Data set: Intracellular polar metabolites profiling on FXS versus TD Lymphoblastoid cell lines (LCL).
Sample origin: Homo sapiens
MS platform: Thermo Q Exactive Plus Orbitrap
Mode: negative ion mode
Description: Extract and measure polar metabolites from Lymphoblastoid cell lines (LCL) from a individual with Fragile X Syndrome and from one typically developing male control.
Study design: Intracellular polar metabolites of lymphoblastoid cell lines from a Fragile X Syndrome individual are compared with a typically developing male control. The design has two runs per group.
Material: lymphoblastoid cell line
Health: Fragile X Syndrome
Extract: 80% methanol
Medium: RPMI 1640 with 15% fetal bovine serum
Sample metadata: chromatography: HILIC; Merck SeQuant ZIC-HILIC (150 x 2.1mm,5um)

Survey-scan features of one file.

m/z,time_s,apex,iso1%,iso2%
91.029,6,4.8e5,-,-
109.039,11,1.4e6,-,-
132.056,11,1.3e6,-,-
84.008,12,4.8e5,-,-
73.028,15,4.0e5,-,-
106.040,17,5.8e6,-,-
109.039,17,1.5e6,-,-
91.029,17,6.8e5,-,-
148.051,17,4.7e5,-,-
136.050,17,4.4e5,-,-
73.028,21,3.9e5,-,-
109.039,24,1.2e6,-,-
157.122,25,3.8e6,-,-
91.029,27,6.0e5,-,-
157.122,31,4.0e6,-,-
166.053,33,6.8e5,-,-
84.008,34,4.7e5,-,-
73.028,34,4.7e5,-,-
75.007,35,5.9e5,-,-
143.107,35,4.0e5,-,-
106.040,38,5.3e6,-,-
109.039,40,1.4e6,-,-
132.056,40,1.3e6,-,-
91.029,40,6.5e5,-,-
148.051,40,5.1e5,7,-
136.050,40,4.0e5,8,-
121.028,47,6.5e5,-,-
73.028,47,4.3e5,-,-
94.979,48,8.2e5,-,-
166.053,51,7.1e5,-,-
157.122,56,4.6e6,-,-
106.040,57,5.3e6,-,-
132.056,57,1.2e6,-,-
91.029,57,5.9e5,-,-
75.007,63,5.7e5,-,-
132.056,64,1.1e6,-,-
121.028,64,6.2e5,-,-
91.029,64,5.6e5,-,-
84.008,64,4.6e5,-,-
143.107,64,4.3e5,-,-
92.024,64,4.1e5,-,-
75.007,69,5.6e5,-,-
109.039,70,1.0e6,-,-
132.056,70,9.6e5,-,-
73.028,72,4.3e5,-,-
166.053,73,6.9e5,-,-
143.107,73,4.4e5,-,-
94.979,75,8.1e5,-,-
166.053,79,7.5e5,-,-
109.039,82,1.4e6,-,-
132.056,92,1.4e6,-,-
93.033,92,1.4e6,-,-
82.028,92,7.6e5,-,-
91.029,92,7.2e5,7,-
75.007,92,5.8e5,-,-
84.008,92,5.7e5,-,-
148.051,92,5.2e5,8,-
73.028,92,4.3e5,-,-
123.055,92,4.1e5,-,-
166.053,96,7.0e5,-,-
143.107,96,4.7e5,-,-
157.122,104,4.8e6,-,-
93.033,104,1.4e6,-,-
747.520,109,5.1e5,-,-
885.552,111,1.1e6,54,-
788.547,112,4.9e5,50,31
265.148,113,3.2e6,12,5
311.169,113,2.6e6,19,5
325.184,113,1.7e6,20,2
339.200,113,4.2e5,-,-
297.153,114,1.5e6,16,5
165.040,114,4.5e5,-,-
239.060,114,4.2e5,-,-
283.264,115,1.1e7,19,2
536.505,115,8.8e5,38,-
281.249,115,6.8e5,23,10
255.233,117,1.2e7,17,1
297.244,117,8.4e5,21,3
269.131,117,1.0e6,15,-
447.135,117,8.9e5,20,4
311.187,118,3.7e6,18,2
269.212,118,7.4e5,17,-
299.259,118,6.3e5,22,-
374.245,118,3.5e6,21,3
227.201,118,2.0e6,15,2
311.223,118,5.1e5,22,-
106.040,119,7.8e6,-,-
293.176,119,2.4e6,17,2
309.171,120,3.5e6,18,2
221.154,120,8.8e5,15,-
199.170,121,1.2e6,13,-
299.202,121,5.4e5,20,-
313.239,121,5.2e5,19,-
820.573,121,4.8e5,-,-
271.228,121,4.4e5,19,-
792.541,121,4.3e5,45,-
325.166,121,3.9e5,22,-
411.239,121,8.0e5,26,4
401.088,121,4.4e5,22,-
263.165,121,4.0e5,18,-
427.234,122,7.5e5,23,-
269.140,122,7.2e5,13,-
211.133,124,6.5e5,13,-
327.181,124,5.5e5,20,-
315.254,124,4.4e5,20,-
171.138,125,7.7e5,10,-
253.145,125,5.6e5,14,-
329.191,127,8.8e5,17,4
157.122,129,6.4e6,-,-
155.107,129,6.7e5,-,-
221.082,130,4.9e5,13,-
143.107,132,1.1e6,8,-
211.097,134,7.0e5,10,-
213.113,135,5.8e5,-,-
307.112,136,2.1e6,16,4
242.176,137,2.3e6,14,1
73.028,140,4.3e5,-,-
129.091,142,2.2e6,8,-
228.160,142,4.8e5,11,-
285.126,144,2.5e6,15,1
297.134,145,1.5e7,16,2
343.140,145,8.2e5,15,2
237.124,145,6.9e5,13,-
84.008,145,5.0e5,-,-
129.055,145,4.2e5,-,-
333.111,145,4.1e5,14,23
526.166,146,2.4e6,29,3
202.108,147,8.5e5,-,-
132.056,148,1.9e6,-,-
213.963,148,1.2e6,7,10
157.122,150,4.8e6,-,-
135.044,154,5.2e6,9,-
171.011,155,1.1e6,8,5
73.028,155,4.9e5,-,-
125.034,155,4.1e5,-,-
109.039,157,2.1e6,-,-
145.051,157,1.6e6,8,2
91.029,157,9.5e5,5,-
82.028,157,8.8e5,-,-
148.051,157,8.1e5,6,-
92.024,157,7.5e5,-,-
131.035,157,7.3e5,8,-
120.055,157,6.4e5,-,-
136.050,157,6.0e5,-,-
163.061,157,5.8e5,-,-
122.035,157,5.3e5,-,-
121.051,157,5.2e5,-,-
150.066,157,4.8e5,-,-
123.055,157,4.7e5,-,-
107.043,157,4.3e5,-,-
121.040,157,4.2e5,-,-
166.053,160,7.2e5,-,-
192.066,161,3.8e6,10,-
94.979,161,8.2e5,-,-
166.053,168,7.3e5,-,-
94.979,171,8.4e5,-,-
132.056,176,1.8e6,-,-
109.039,176,1.7e6,-,-
98.948,176,1.2e6,-,-
91.029,176,8.6e5,6,-
101.059,177,8.9e5,-,-
100.945,177,4.6e5,-,-
149.000,179,5.6e5,-,-
109.039,182,1.5e6,-,-
190.054,184,7.6e5,-,-
143.107,184,5.7e5,-,-
84.008,184,5.0e5,-,-
73.028,184,4.8e5,-,-
121.028,190,1.3e6,8,-
135.011,190,3.8e5,16,-
106.040,192,7.4e6,-,-
109.039,192,1.8e6,-,-
107.024,192,4.0e5,-,-
84.008,193,4.8e5,-,-
166.053,195,8.7e5,-,-
84.008,197,4.5e5,-,-
176.038,200,7.9e5,16,5
157.122,202,5.4e6,-,-
132.056,202,2.2e6,-,-
131.035,202,1.1e6,6,20
91.029,202,9.7e5,4,-
166.053,202,8.5e5,-,-
157.051,202,8.5e5,9,-
171.067,202,8.1e5,9,-
120.056,202,8.0e5,-,-
130.040,202,7.7e5,6,9
118.040,202,7.3e5,6,-
105.045,202,6.3e5,10,-
186.078,202,5.8e5,7,-
189.078,202,4.0e5,-,-
94.979,203,8.8e5,-,-
94.979,209,9.0e5,-,-
75.007,209,5.1e5,-,-
109.039,210,1.8e6,-,-
136.050,210,5.5e5,-,-
129.055,210,4.1e5,-,-
166.053,212,9.5e5,-,-
84.008,212,5.2e5,-,-
166.053,216,9.0e5,-,-
87.044,221,5.0e5,-,-
